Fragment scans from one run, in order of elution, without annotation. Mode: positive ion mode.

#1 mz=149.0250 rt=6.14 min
top (> 50 %) | 149.024
mid (5–20 %) | 121.028; 128.006; 133.960; 134.098; 135.101
low (≤ 5 %) | 93.032; 120.996; 123.031; 124.962; 132.066

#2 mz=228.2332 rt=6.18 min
top (> 50 %) | 228.233
mid (5–20 %) | 94.985; 103.092; 117.935; 128.951; 134.107; 147.141; 148.133; 151.005; 160.119; 164.113; 173.145; 182.967; 185.111; 186.128; 186.982; 197.120; 208.119; 217.990; 219.990; 222.994; 226.218

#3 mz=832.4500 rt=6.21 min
top (> 50 %) | 832.443
mid (5–20 %) | 258.924; 727.401; 728.401; 814.436; 829.445; 830.462
low (≤ 5 %) | 220.093; 226.950; 288.985; 301.180; 356.081; 363.192; 387.179; 437.205; 515.990; 540.211; 542.735; 556.875; 586.326; 606.306; 610.327; 623.308; 683.418; 685.261; 710.343; 745.408; 762.367; 765.453; 766.791; 767.409; 767.756; 770.419; 815.441; 828.470; 829.364

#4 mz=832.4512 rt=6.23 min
top (> 50 %) | 832.444
mid (5–20 %) | 158.960; 165.111; 177.093; 240.164; 279.047; 315.858; 329.182; 352.896; 387.223; 394.174; 415.898; 422.863; 437.180; 468.207; 492.899; 505.264; 521.903; 527.186; 555.341; 584.337; 585.330; 599.348; 610.371; 725.312; 727.411; 741.015; 743.753; 746.416; 750.860; 763.401; 765.227; 789.504; 806.133; 830.466; 830.557

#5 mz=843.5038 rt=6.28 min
top (> 50 %) | 843.497
mid (5–20 %) | 226.955; 610.355; 768.466; 841.415
low (≤ 5 %) | 196.177; 224.161; 290.911; 361.241; 406.218; 430.734; 435.842; 440.283; 448.822; 484.133; 504.948; 505.816; 510.345; 522.850; 535.265; 536.961; 574.261; 593.861; 601.808; 625.403; 707.378; 724.504; 735.400; 736.412; 740.461; 759.283; 769.474; 797.826; 830.932; 831.545; 840.468

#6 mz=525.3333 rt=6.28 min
top (> 50 %) | 525.328
mid (5–20 %) | 112.043; 138.038; 161.094; 162.947; 163.107; 209.091; 246.135; 269.101; 307.123; 327.200; 329.085; 340.224; 340.247; 356.266; 363.174; 384.284; 397.144; 428.278; 484.353; 522.599; 523.203
low (≤ 5 %) | 177.111; 247.198; 294.841; 339.233; 347.274; 357.236; 424.310; 428.312; 434.323; 437.131; 443.228; 507.397; 519.351; 523.247

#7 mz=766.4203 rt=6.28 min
top (> 50 %) | 766.413
mid (5–20 %) | 450.092; 553.416; 560.890; 686.284; 716.853
low (≤ 5 %) | 222.183; 283.092; 296.169; 301.142; 302.159; 335.088; 394.048; 417.207; 459.233; 463.311; 485.360; 503.236; 512.841; 519.869; 529.328; 532.933; 542.880; 576.792; 596.318; 615.862; 664.560; 669.145; 693.415; 694.384; 702.738; 706.425; 723.444; 730.070; 738.425; 764.409

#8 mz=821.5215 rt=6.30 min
top (> 50 %) | 821.516
high (20–50 %) | 817.454; 818.455
mid (5–20 %) | 126.053; 128.107; 156.101; 157.131; 190.084; 206.152; 224.166; 225.162; 237.121; 255.209; 259.137; 334.175; 386.244; 442.268; 443.272; 470.262; 471.268; 539.331; 567.313; 568.316; 584.323; 594.372; 694.400; 695.348; 819.456
low (≤ 5 %) | 100.117; 105.066; 182.120; 210.158; 212.101; 623.080; 652.426; 666.420

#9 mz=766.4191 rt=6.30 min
top (> 50 %) | 766.414
low (≤ 5 %) | 153.094; 173.077; 223.080; 226.949; 240.139; 244.147; 288.926; 297.153; 297.221; 301.139; 304.262; 325.057; 380.155; 389.349; 408.231; 423.782; 488.998; 552.260; 554.123; 554.343; 557.469; 560.998; 578.298; 582.792; 663.366; 668.373; 668.723; 691.380; 738.410; 739.463; 748.398; 749.392; 763.424; 763.464; 764.488

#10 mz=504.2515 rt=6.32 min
top (> 50 %) | 504.248
low (≤ 5 %) | 117.074; 123.078; 135.077; 141.049; 142.063; 149.096; 199.165; 265.171; 282.115; 287.955; 292.243; 298.114; 300.238; 359.204; 381.242; 389.090; 392.221; 398.823; 407.439; 444.220; 446.224; 447.794; 456.159; 463.272; 472.204; 482.326; 483.358; 484.365; 485.342; 485.965; 486.355; 488.394; 501.267; 502.303; 502.373

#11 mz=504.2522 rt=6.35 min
top (> 50 %) | 504.251
low (≤ 5 %) | 155.067; 161.021; 166.092; 171.064; 175.099; 250.054; 272.103; 276.080; 359.209; 364.047; 374.261; 381.185; 391.681; 417.215; 421.221; 423.687; 431.259; 444.229; 452.244; 461.907; 485.351; 489.125; 502.390

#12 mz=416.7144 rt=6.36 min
top (> 50 %) | 416.710
high (20–50 %) | 91.054; 114.096; 121.066; 134.096; 155.092; 177.120; 194.097; 199.090; 204.071; 232.090; 244.097; 271.153; 313.148; 335.183; 342.819; 344.908; 346.892; 392.186; 397.302; 406.186; 414.253; 414.374
mid (5–20 %) | 247.207; 297.829; 343.214; 396.327

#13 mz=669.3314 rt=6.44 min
top (> 50 %) | 669.327
mid (5–20 %) | 140.053; 158.969; 215.009; 216.916; 225.156; 227.090; 248.143; 257.239; 265.145; 279.050; 301.142; 303.848; 312.031; 328.911; 330.917; 339.832; 356.912; 389.207; 390.909; 430.939; 443.193; 463.181; 464.893; 466.894; 492.912; 493.925; 511.358; 534.219; 534.867; 574.861; 595.286; 596.295; 658.718; 667.008; 667.409

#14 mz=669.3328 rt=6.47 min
top (> 50 %) | 669.328
high (20–50 %) | 595.293
mid (5–20 %) | 97.001; 265.949; 329.164; 349.208; 369.015; 410.791; 414.166; 422.847; 424.889; 433.211; 439.806; 464.215; 465.304; 496.223; 521.271; 522.248; 523.231; 526.797; 535.266; 536.291; 537.324; 538.293; 549.269; 565.267; 576.814; 577.718; 596.296; 597.309; 599.894; 609.307; 624.794; 641.297; 666.223; 666.398

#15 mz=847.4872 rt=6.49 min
top (> 50 %) | 314.173; 847.484
high (20–50 %) | 315.174; 541.324; 656.385
mid (5–20 %) | 149.091; 210.143; 217.122; 226.952; 232.111; 259.039; 307.161; 316.181; 329.009; 361.253; 428.239; 431.163; 441.281; 462.249; 483.362; 523.309; 524.311; 542.326; 543.320; 594.347; 620.364; 638.374; 657.392; 658.379; 669.404; 670.414; 738.169; 829.692; 844.505; 845.490; 845.695

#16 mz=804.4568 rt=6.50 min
top (> 50 %) | 804.449
high (20–50 %) | 802.434
mid (5–20 %) | 137.130; 152.107; 178.098; 196.132; 213.027; 226.947; 245.118; 251.207; 294.179; 301.173; 320.163; 367.881; 368.186; 372.149; 387.177; 389.243; 451.262; 453.222; 463.212; 471.188; 499.221; 569.283; 583.325; 585.316; 621.352; 626.791; 635.070; 652.349; 673.760; 684.903; 732.411; 762.395; 774.977; 788.085

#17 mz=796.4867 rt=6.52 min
top (> 50 %) | 796.480
high (20–50 %) | 794.471
mid (5–20 %) | 100.113; 228.157; 288.150; 297.217; 301.194; 325.214; 359.190; 486.295; 674.358; 693.454; 767.478
low (≤ 5 %) | 134.093; 152.115; 170.115; 180.107; 198.112; 226.961; 229.160; 248.137; 251.121; 308.226; 348.198; 377.254; 404.226; 407.206; 476.252; 498.910; 583.363; 615.408; 674.427; 694.464; 704.797; 725.693; 792.287

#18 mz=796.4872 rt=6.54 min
top (> 50 %) | 796.483
mid (5–20 %) | 693.451; 794.468
low (≤ 5 %) | 170.118; 180.100; 198.121; 225.151; 228.161; 288.159; 289.166; 297.216; 298.222; 325.208; 347.240; 404.216; 408.303; 486.295; 487.293; 557.333; 576.347; 589.314; 590.328; 593.526; 615.367; 658.372; 659.374; 669.386; 674.374; 675.382; 694.464; 695.675; 721.451; 739.460; 740.462; 775.512; 793.479

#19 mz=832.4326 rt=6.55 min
top (> 50 %) | 832.427
mid (5–20 %) | 228.039; 235.102; 247.141; 315.123; 328.811; 337.146; 360.902; 369.838; 380.672; 383.219; 435.219; 445.191; 466.233; 472.001; 480.850; 505.252; 519.188; 521.231; 596.925; 597.811; 611.027; 643.307; 676.419; 700.845; 705.347; 707.817; 743.375; 762.393; 764.370; 781.940; 784.664; 818.477; 830.460; 830.516; 830.560

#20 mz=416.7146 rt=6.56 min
top (> 50 %) | 416.713
mid (5–20 %) | 94.068; 134.098; 161.138; 180.115; 192.139; 194.083; 214.051; 218.070; 238.071; 249.092; 254.060; 263.150; 267.097; 277.127; 284.091; 284.262; 294.100; 300.121; 309.156; 320.150; 332.158; 347.184; 347.237; 363.705; 373.157; 373.195; 389.220; 397.139; 403.188; 404.183; 406.146; 408.746; 409.712; 414.228

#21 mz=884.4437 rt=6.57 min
top (> 50 %) | 816.448; 817.454
mid (5–20 %) | 100.105; 156.098; 175.107; 182.067; 218.923; 223.140; 226.956; 270.202; 279.111; 319.032; 325.183; 347.230; 360.222; 373.949; 416.691; 427.173; 447.183; 468.238; 488.206; 531.721; 555.295; 574.285; 632.755; 680.343; 796.481; 807.271; 818.452; 820.449; 836.414; 838.423; 861.366; 866.449; 880.417; 882.553

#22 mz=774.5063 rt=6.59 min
top (> 50 %) | 774.499
high (20–50 %) | 220.170; 242.175; 339.225
mid (5–20 %) | 100.114; 184.135; 194.118; 212.126; 243.124; 258.146; 281.186; 295.199; 296.204; 298.223; 307.206; 311.231; 312.235; 340.232; 424.316; 425.318; 452.308; 481.335; 505.330; 507.329; 509.328; 527.344; 619.402; 771.478; 772.484
low (≤ 5 %) | 101.117; 183.148; 221.172; 266.144; 325.208; 367.219; 689.530

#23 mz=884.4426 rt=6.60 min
top (> 50 %) | 816.448; 817.452
high (20–50 %) | 818.455
mid (5–20 %) | 156.097; 156.854; 326.181; 584.330; 745.416; 819.459; 838.418; 839.446
low (≤ 5 %) | 100.125; 154.065; 175.085; 220.102; 243.165; 249.122; 273.118; 284.053; 309.176; 333.155; 347.229; 419.816; 469.112; 508.208; 544.875; 565.286; 694.329; 742.371; 814.126; 833.441; 835.411; 837.391; 841.433; 880.464; 881.545

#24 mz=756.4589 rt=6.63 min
top (> 50 %) | 756.451
high (20–50 %) | 253.154
mid (5–20 %) | 100.113; 134.096; 162.090; 190.087; 223.108; 225.153; 243.162; 254.155; 263.149; 316.168; 334.172; 335.179; 407.253; 408.255; 423.248; 441.308; 442.295; 504.304; 505.312; 532.301; 554.331; 601.365; 728.467; 752.427; 754.460
low (≤ 5 %) | 107.050; 125.131; 138.122; 201.094; 224.113; 241.155; 246.122; 285.168; 459.216

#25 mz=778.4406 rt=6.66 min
top (> 50 %) | 778.434
low (≤ 5 %) | 125.128; 134.100; 194.116; 247.905; 279.107; 365.136; 407.972; 424.186; 483.244; 519.482; 557.317; 560.317; 561.322; 564.280; 565.276; 577.316; 594.325; 608.298; 608.367; 626.315; 653.365; 675.401; 682.768; 703.338; 703.405; 704.398; 721.408; 734.409; 744.025; 758.695; 766.786; 774.403; 774.570; 775.495; 776.427

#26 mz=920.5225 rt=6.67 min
top (> 50 %) | 920.520
high (20–50 %) | 609.270; 724.351; 725.339; 789.989; 848.513; 849.512
mid (5–20 %) | 135.000; 227.945; 247.110; 263.136; 305.909; 312.105; 325.057; 386.084; 394.166; 426.197; 468.241; 484.220; 575.274; 580.424; 584.314; 615.812; 641.233; 649.043; 652.336; 694.157; 697.333; 730.725; 735.413; 805.465; 820.568; 820.726; 854.234; 865.516; 909.711

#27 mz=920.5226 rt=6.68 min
top (> 50 %) | 920.516
high (20–50 %) | 724.315; 848.515; 849.522
mid (5–20 %) | 104.069; 120.089; 209.045; 226.949; 233.149; 371.202; 388.183; 442.180; 460.179; 482.164; 483.192; 503.262; 526.738; 591.273; 599.895; 609.274; 648.780; 691.346; 706.315; 721.956; 724.407; 727.340; 789.253; 789.996; 792.695; 807.824; 820.532; 831.539; 849.568; 850.525; 853.381; 892.917

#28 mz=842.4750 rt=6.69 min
top (> 50 %) | 842.465
high (20–50 %) | 142.085; 292.136; 395.233; 423.225; 814.475
mid (5–20 %) | 115.099; 134.099; 158.970; 177.127; 185.098; 211.163; 218.149; 220.168; 226.946; 229.154; 243.951; 262.142; 283.149; 300.100; 368.159; 437.192; 440.721; 496.242; 585.334; 595.324; 599.217; 600.407; 646.349; 649.351; 742.421; 776.678; 799.493; 815.474; 816.464; 816.855

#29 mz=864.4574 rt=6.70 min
top (> 50 %) | 864.452
low (≤ 5 %) | 138.052; 147.086; 149.082; 226.946; 243.942; 257.093; 367.190; 385.211; 386.213; 389.144; 480.276; 481.286; 498.295; 499.309; 500.289; 612.346; 617.292; 618.292; 646.351; 685.337; 686.316; 726.347; 726.419; 727.339; 742.345; 743.347; 751.365; 753.383; 804.130; 807.436; 861.521

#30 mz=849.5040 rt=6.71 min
top (> 50 %) | 316.188; 849.498
high (20–50 %) | 317.191; 543.341; 658.402
mid (5–20 %) | 180.109; 210.150; 430.254; 431.260; 443.277; 544.339; 596.370; 596.382; 596.418; 622.373; 623.387; 640.387; 641.396; 659.401; 660.401
low (≤ 5 %) | 120.039; 134.107; 174.136; 318.193; 319.199; 329.146; 384.253; 385.260; 549.168; 556.311; 565.174; 614.363; 746.298; 761.484; 845.493; 847.525

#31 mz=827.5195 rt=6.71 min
top (> 50 %) | 210.149; 503.347
high (20–50 %) | 212.128; 504.350; 618.412
mid (5–20 %) | 98.057; 179.142; 211.151; 248.202; 294.205; 390.268; 505.353; 600.402; 601.402; 619.413; 827.518
low (≤ 5 %) | 95.086; 95.993; 98.956; 110.103; 123.118; 167.095; 168.975; 211.180; 212.162; 213.130; 276.201; 295.212; 326.228; 391.284; 394.033; 422.262; 522.468; 534.331; 602.419; 707.230

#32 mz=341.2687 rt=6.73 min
top (> 50 %) | 341.266
low (≤ 5 %) | 133.063; 150.021; 196.964; 199.129; 207.102; 207.122; 208.100; 208.126; 255.302; 270.975; 279.088; 298.179; 301.146; 323.226; 323.903

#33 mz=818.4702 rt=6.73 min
top (> 50 %) | 818.466
high (20–50 %) | 816.453
mid (5–20 %) | 584.332; 585.344; 586.343; 694.338; 729.427; 730.430; 747.428; 748.426; 815.511
low (≤ 5 %) | 224.053; 261.139; 264.941; 288.924; 308.978; 365.084; 380.229; 380.314; 452.211; 462.219; 463.256; 505.288; 576.218; 582.249; 587.355; 588.354; 589.364; 597.327; 678.342; 695.359; 729.855; 746.426; 752.263; 778.633; 789.953

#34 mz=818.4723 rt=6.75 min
top (> 50 %) | 818.468
high (20–50 %) | 816.448
mid (5–20 %) | 584.322; 586.349; 694.341; 815.508
low (≤ 5 %) | 220.091; 226.952; 244.888; 263.146; 316.952; 389.227; 426.856; 433.017; 441.206; 452.203; 462.217; 490.905; 544.923; 585.340; 587.351; 597.312; 618.409; 638.113; 678.349; 695.347; 728.390; 728.716; 730.412; 745.406; 747.426; 748.417; 772.326; 772.442; 810.259; 815.423

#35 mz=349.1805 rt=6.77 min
top (> 50 %) | 349.179
mid (5–20 %) | 151.098; 248.909; 250.211; 287.128; 306.088; 331.266; 333.285
low (≤ 5 %) | 152.100; 201.091; 211.203; 270.314; 288.955; 309.201; 338.209; 347.222

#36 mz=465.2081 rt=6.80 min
top (> 50 %) | 465.206
high (20–50 %) | 138.037; 246.128; 247.140; 326.107; 463.295
mid (5–20 %) | 108.994; 125.028; 127.008; 133.099; 164.050; 164.126; 165.064; 166.065; 167.076; 175.149; 180.090; 192.086; 194.097; 204.083; 205.090; 213.079; 215.082; 218.107; 220.111; 221.140; 241.044; 248.132; 251.125; 276.940; 278.100; 289.046; 325.836; 400.187; 417.203; 455.963

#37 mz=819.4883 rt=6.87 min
top (> 50 %) | 316.188; 819.482
high (20–50 %) | 816.451; 817.448
mid (5–20 %) | 178.056; 183.159; 210.157; 212.069; 239.073; 277.157; 317.192; 329.255; 413.268; 415.148; 427.275; 430.254; 435.136; 543.343; 544.334; 571.055; 596.409; 597.361; 610.278; 619.795; 622.377; 640.392; 658.400; 659.401; 660.402; 707.324; 731.463; 747.434; 753.420; 760.343; 816.513; 816.684

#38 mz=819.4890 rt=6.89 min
top (> 50 %) | 316.188; 819.479
high (20–50 %) | 317.193; 640.385; 659.403
mid (5–20 %) | 124.127; 192.078; 210.186; 226.953; 231.106; 244.084; 265.122; 345.203; 400.323; 419.306; 430.248; 438.156; 452.235; 493.196; 526.281; 545.363; 584.326; 586.342; 587.351; 596.398; 598.832; 614.378; 622.372; 694.347; 707.075; 730.408; 747.428; 816.455; 816.512; 817.457; 817.512

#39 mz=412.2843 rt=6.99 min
top (> 50 %) | 412.281
mid (5–20 %) | 109.100; 123.082; 166.087; 175.099; 197.087; 203.852; 230.885; 231.083; 232.084; 269.183; 304.179; 346.310; 352.292; 378.326; 381.344; 384.143; 391.044; 396.224; 396.288; 397.303; 397.342; 406.211; 409.204; 409.257
low (≤ 5 %) | 240.982; 276.933; 323.198; 337.058; 355.279; 395.338; 410.208

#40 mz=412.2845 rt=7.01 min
top (> 50 %) | 412.281
mid (5–20 %) | 393.219
low (≤ 5 %) | 134.973; 139.080; 144.101; 147.111; 189.157; 194.932; 212.147; 223.145; 233.235; 238.169; 239.181; 245.070; 257.175; 267.174; 269.194; 271.174; 273.220; 371.158; 372.069; 379.213; 389.113; 393.301; 394.318; 394.364; 395.321; 395.364; 403.415; 409.204; 409.768

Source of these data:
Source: Cyanobacteria
MS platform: maXis
Preparation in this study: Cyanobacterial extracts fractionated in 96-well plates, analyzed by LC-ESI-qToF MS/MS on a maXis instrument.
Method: LC-ESI-qToF MS/MS, maXis
Study: Cyanobacteria
